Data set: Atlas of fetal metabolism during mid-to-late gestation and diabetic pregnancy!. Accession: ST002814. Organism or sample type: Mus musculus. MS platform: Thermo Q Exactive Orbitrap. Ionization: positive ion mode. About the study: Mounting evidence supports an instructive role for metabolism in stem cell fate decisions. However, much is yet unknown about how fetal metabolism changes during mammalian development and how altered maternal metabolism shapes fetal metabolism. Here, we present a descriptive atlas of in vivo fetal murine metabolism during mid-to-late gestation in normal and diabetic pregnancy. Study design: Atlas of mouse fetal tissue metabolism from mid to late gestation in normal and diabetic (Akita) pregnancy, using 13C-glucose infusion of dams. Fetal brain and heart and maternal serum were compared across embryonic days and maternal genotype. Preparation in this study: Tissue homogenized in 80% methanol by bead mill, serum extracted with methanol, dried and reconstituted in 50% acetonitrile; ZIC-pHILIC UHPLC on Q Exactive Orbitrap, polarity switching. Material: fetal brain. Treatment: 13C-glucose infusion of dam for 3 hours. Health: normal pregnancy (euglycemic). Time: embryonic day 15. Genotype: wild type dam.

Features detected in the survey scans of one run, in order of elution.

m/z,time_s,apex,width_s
226.107,1040,5.0e3,38
212.012,1043,2.9e4,58
258.927,1043,6.3e3,100
118.090,1043,5.2e3,89
104.082,1043,4.6e3,21
202.917,1047,7.5e3,258
384.904,1047,6.8e3,128
178.968,1050,1.1e4,128
212.050,1050,1.1e4,34
356.004,1050,8.9e3,272
78.956,1050,6.3e3,90
167.046,1050,6.3e3,198
95.040,1050,4.8e3,27
154.086,1050,4.8e3,20
203.955,1053,3.0e4,285
438.838,1053,4.3e3,20
120.972,1057,5.8e4,292
212.130,1057,5.4e4,24
212.177,1057,2.6e4,48
212.071,1057,1.1e4,34
126.052,1057,9.0e3,258
260.911,1057,8.9e3,76
161.998,1057,8.5e3,282
224.940,1057,6.0e3,34
212.127,1060,5.5e4,55
256.058,1060,4.4e4,329
422.863,1060,1.0e4,113
380.019,1060,6.3e3,41
112.076,1060,5.2e3,41
103.123,1060,5.1e3,44
238.897,1060,4.8e3,31
153.050,1060,4.6e3,55
340.914,1064,2.0e4,160
212.033,1064,2.0e4,332
198.961,1064,1.1e4,76
278.927,1064,7.0e3,48
143.070,1064,5.3e3,51
244.901,1067,8.5e3,48
524.855,1067,7.2e3,34
242.909,1067,7.1e3,14
239.148,1067,5.6e3,38
462.856,1067,5.5e3,38
81.017,1067,5.5e3,27
187.107,1067,5.3e3,131
122.096,1067,4.8e3,48
91.054,1067,4.8e3,202
300.909,1067,4.1e3,24
218.948,1071,3.5e4,62
162.928,1071,3.3e4,209
136.949,1071,1.9e4,159
362.896,1071,1.9e4,51
406.886,1071,1.5e4,51
262.937,1071,1.2e4,58
306.927,1071,8.6e3,83
280.910,1071,8.6e3,27
218.895,1071,8.2e3,152
153.127,1071,7.1e3,340
528.827,1071,5.7e3,37
159.101,1071,5.5e3,79
216.159,1071,5.1e3,51
198.096,1071,4.6e3,27
216.195,1071,4.5e3,51
200.172,1071,4.2e3,38
186.943,1074,1.2e5,58
202.921,1074,7.8e4,55
164.929,1074,4.7e4,61
296.050,1074,2.1e4,55
340.040,1074,1.4e4,58
264.932,1074,1.4e4,41
166.974,1074,1.3e4,246
284.919,1074,1.0e4,38
284.926,1074,6.5e3,38
240.929,1074,5.5e3,17
146.925,1074,5.3e3,27
188.026,1074,5.3e3,20
212.341,1074,4.7e3,17
214.938,1074,4.7e3,31
490.868,1074,4.6e3,14
240.942,1074,4.5e3,17
226.935,1077,9.2e4,38
140.971,1077,6.3e4,82
268.892,1077,4.7e4,37
250.932,1077,2.6e4,48
186.911,1077,2.2e4,38
226.903,1077,2.0e4,31
228.950,1077,1.9e4,85
362.021,1077,1.7e4,34
184.961,1077,1.7e4,75
328.909,1077,1.2e4,31
306.901,1077,8.9e3,31
204.922,1077,8.9e3,41
298.921,1077,8.2e3,72
310.911,1077,5.0e3,20
201.159,1077,4.7e3,27
292.907,1081,7.1e4,27
484.893,1081,5.0e4,31
206.943,1081,4.3e4,51
358.878,1081,4.3e4,24
180.963,1081,3.8e4,37
398.871,1081,3.3e4,24
